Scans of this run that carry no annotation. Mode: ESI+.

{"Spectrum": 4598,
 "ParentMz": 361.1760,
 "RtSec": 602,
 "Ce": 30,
 "mz_values": [68.038,84.081,86.097,170.047,210.778,283.320,297.105,305.162,344.977,345.198,346.956,361.174],
 "intensity_values": [30.62,100.00,42.63,32.10,70.95,31.20,58.50,31.20,99.95,31.05,85.79,60.35]}

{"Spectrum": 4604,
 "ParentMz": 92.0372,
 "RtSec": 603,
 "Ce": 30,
 "mz_values": [51.751,52.019,54.510,59.275,73.312,76.405,89.002],
 "intensity_values": [35.30,45.68,41.46,39.82,42.87,40.09,100.00]}

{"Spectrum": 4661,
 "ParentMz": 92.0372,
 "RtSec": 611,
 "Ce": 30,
 "mz_values": [52.018,54.125,61.201,71.508,89.002],
 "intensity_values": [83.64,35.62,42.80,41.82,100.00]}

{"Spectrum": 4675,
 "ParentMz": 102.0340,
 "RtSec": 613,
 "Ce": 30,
 "mz_values": [56.965,60.045,60.081,60.987,70.012,74.060,78.997,79.018,97.008],
 "intensity_values": [76.21,99.92,80.61,25.58,53.39,56.23,57.40,65.03,100.00]}

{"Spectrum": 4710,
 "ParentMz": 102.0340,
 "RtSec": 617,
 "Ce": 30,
 "mz_values": [56.965,60.045,60.081,60.987,70.013,74.060,74.096,78.997,79.018,85.029,97.008],
 "intensity_values": [98.44,93.02,56.05,26.67,32.13,37.74,47.44,64.41,43.91,27.12,100.00]}

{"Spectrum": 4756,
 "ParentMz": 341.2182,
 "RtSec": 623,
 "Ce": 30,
 "mz_values": [70.065,84.081,85.089,86.097,122.096,161.102,193.097,212.143,236.176,240.216,297.145],
 "intensity_values": [36.74,100.00,27.91,51.22,80.55,33.79,43.06,77.27,54.87,28.35,52.06]}

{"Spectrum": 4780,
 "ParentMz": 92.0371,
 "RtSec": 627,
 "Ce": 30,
 "mz_values": [50.466,51.041,52.018,53.610,89.002],
 "intensity_values": [25.05,26.51,77.69,26.46,100.00]}

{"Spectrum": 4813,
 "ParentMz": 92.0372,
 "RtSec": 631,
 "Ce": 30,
 "mz_values": [52.019,53.255,88.452,89.002],
 "intensity_values": [66.55,29.57,32.18,100.00]}

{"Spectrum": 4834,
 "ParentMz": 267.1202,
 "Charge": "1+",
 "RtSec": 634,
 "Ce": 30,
 "mz_values": [209.860,267.120],
 "intensity_values": [0.77,100.00]}

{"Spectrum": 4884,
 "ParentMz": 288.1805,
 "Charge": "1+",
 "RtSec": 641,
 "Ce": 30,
 "mz_values": [69.968,77.007,78.885,242.141],
 "intensity_values": [67.48,65.49,71.05,100.00]}

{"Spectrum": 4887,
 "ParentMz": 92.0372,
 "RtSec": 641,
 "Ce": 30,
 "mz_values": [52.019,60.747,89.002],
 "intensity_values": [59.18,32.64,100.00]}

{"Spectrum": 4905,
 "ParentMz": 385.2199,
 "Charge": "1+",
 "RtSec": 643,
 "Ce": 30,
 "mz_values": [52.928,70.065,86.097,121.930,143.842,151.040,154.108,188.078,339.175,385.219],
 "intensity_values": [1.60,3.09,1.71,1.49,1.85,2.96,1.88,1.70,1.80,100.00]}

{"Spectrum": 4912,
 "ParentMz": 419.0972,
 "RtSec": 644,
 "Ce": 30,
 "mz_values": [86.097,127.128,144.191,157.086,187.144,299.055,329.066,330.769,383.078,401.086,419.097],
 "intensity_values": [44.65,17.80,17.97,19.40,18.65,21.91,21.69,16.86,53.96,23.91,100.00]}

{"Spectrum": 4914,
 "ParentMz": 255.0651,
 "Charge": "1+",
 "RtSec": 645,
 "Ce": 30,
 "mz_values": [255.065,255.115],
 "intensity_values": [100.00,1.41]}

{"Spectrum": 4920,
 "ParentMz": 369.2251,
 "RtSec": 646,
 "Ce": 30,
 "mz_values": [109.952,285.089,298.013,369.225],
 "intensity_values": [2.36,3.14,2.87,100.00]}

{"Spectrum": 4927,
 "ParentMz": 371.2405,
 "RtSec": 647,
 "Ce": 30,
 "mz_values": [84.081,279.149,325.158,371.243],
 "intensity_values": [3.05,3.44,2.38,100.00]}

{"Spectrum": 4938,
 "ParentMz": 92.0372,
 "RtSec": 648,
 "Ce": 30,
 "mz_values": [52.019,60.231,79.108,80.748,89.002],
 "intensity_values": [63.67,36.21,33.28,41.04,100.00]}

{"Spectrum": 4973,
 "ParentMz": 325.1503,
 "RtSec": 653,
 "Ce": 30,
 "mz_values": [70.065,81.070,109.030,116.070,211.148,220.108,228.103,289.180,311.060],
 "intensity_values": [76.23,46.46,40.62,45.89,80.51,100.00,98.18,60.24,34.62]}

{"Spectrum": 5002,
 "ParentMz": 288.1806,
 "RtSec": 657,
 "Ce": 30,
 "mz_values": [56.315,64.770,77.933,114.264,117.024,119.163,205.772],
 "intensity_values": [75.39,80.66,81.93,82.08,100.00,80.27,85.69]}

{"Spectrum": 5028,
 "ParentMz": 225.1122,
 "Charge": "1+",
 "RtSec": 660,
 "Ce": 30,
 "mz_values": [57.070,84.081,100.099,105.070,109.101,137.097,147.081,161.096,165.091,167.070,201.974,207.064,207.102,225.111],
 "intensity_values": [30.91,19.31,18.99,26.20,26.37,45.14,23.56,70.70,75.54,31.30,46.83,26.44,50.83,100.00]}

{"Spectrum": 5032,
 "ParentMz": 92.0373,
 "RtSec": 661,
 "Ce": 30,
 "mz_values": [51.164,51.482,52.018,84.219,89.002],
 "intensity_values": [35.33,35.47,76.51,36.23,100.00]}

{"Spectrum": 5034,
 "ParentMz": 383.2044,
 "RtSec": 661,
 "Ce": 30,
 "mz_values": [67.946,76.095,86.097,236.130,383.206],
 "intensity_values": [2.16,2.26,2.48,2.85,100.00]}

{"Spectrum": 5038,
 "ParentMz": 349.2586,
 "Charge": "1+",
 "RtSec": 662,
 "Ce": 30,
 "mz_values": [81.070,93.070,109.101,137.142,277.217,278.147,295.228],
 "intensity_values": [44.07,44.07,51.86,38.50,100.00,35.60,71.44]}

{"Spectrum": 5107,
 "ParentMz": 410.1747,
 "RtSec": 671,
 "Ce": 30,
 "mz_values": [70.065,84.081,86.097,126.092,136.987,147.044,177.055,217.110,274.155,294.162,322.158,334.178,336.175,362.172,364.169,382.180],
 "intensity_values": [54.88,76.76,43.68,32.15,28.88,50.54,33.69,58.45,30.88,32.57,35.86,63.57,57.76,70.36,100.00,65.43]}

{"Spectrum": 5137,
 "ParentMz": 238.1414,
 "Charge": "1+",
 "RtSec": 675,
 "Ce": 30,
 "mz_values": [147.970,149.056,210.846,238.138],
 "intensity_values": [3.48,3.29,5.00,100.00]}

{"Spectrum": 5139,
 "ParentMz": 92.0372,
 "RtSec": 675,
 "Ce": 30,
 "mz_values": [52.019,89.002,89.496,90.262],
 "intensity_values": [75.20,100.00,27.98,28.86]}

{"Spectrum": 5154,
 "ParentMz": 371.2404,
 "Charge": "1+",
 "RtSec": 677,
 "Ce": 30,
 "mz_values": [53.964,72.081,86.097,88.927,215.157,371.240],
 "intensity_values": [0.78,0.75,0.89,0.73,0.83,100.00]}

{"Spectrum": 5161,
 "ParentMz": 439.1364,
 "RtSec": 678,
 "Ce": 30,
 "mz_values": [86.097,211.108,326.252,393.213,439.136],
 "intensity_values": [9.20,5.30,4.50,5.42,100.00]}

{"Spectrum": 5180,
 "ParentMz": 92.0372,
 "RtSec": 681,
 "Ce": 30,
 "mz_values": [52.019,65.447,89.002],
 "intensity_values": [79.74,34.03,100.00]}

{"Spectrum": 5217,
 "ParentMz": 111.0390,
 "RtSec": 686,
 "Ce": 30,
 "mz_values": [53.053,55.018,78.999,88.005,93.071,97.010],
 "intensity_values": [12.21,12.37,15.66,100.00,14.70,23.30]}

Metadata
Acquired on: Thermo Q Exactive Orbitrap
Run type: pooled QC
Run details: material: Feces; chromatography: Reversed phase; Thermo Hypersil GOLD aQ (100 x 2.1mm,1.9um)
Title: An anaerobic pathogen operates oxidative metabolism to colonize the inflamed intestine
Repository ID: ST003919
